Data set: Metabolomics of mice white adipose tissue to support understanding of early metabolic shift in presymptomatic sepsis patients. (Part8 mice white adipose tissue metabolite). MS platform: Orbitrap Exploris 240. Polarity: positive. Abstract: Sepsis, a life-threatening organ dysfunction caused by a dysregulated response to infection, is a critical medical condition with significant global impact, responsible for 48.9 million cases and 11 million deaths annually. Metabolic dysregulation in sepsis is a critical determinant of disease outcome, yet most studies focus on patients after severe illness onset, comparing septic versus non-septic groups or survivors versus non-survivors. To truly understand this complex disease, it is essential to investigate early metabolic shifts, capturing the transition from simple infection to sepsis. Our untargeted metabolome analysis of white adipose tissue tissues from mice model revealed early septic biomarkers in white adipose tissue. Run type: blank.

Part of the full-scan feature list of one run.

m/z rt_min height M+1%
454.767 8.68 6.6e4 -
106.086 8.69 5.7e4 -
382.295 8.70 4.3e5 -
297.242 8.70 4.2e5 -
337.235 8.70 3.6e5 -
315.253 8.70 3.2e5 -
183.138 8.70 8.6e4 -
187.133 8.70 8.4e4 -
311.258 8.70 6.7e4 -
441.298 8.70 6.3e4 -
517.779 8.70 5.6e4 -
384.838 8.70 5.5e4 -
181.159 8.71 1.8e5 -
263.889 8.71 1.2e5 -
163.148 8.71 1.1e5 -
225.132 8.71 1.1e5 -
267.268 8.71 8.4e4 -
282.204 8.71 6.6e4 -
221.153 8.71 6.4e4 -
88.022 8.71 5.8e4 -
103.075 8.72 5.4e4 -
219.174 8.74 2.7e5 -
221.190 8.74 1.3e5 -
98.079 8.74 8.1e4 -
186.185 8.75 2.2e5 -
256.263 8.75 1.7e5 -
288.253 8.75 1.7e5 -
685.436 8.75 1.3e5 -
491.309 8.75 1.0e5 -
128.107 8.75 9.8e4 -
287.269 8.75 7.9e4 -
96.044 8.75 6.9e4 -
88.112 8.76 1.2e5 -
119.086 8.76 9.7e4 -
290.926 8.76 8.0e4 -
472.781 8.76 7.5e4 -
279.204 8.77 3.9e5 -
177.127 8.77 3.6e5 -
98.984 8.77 2.9e5 -
163.075 8.77 2.8e5 -
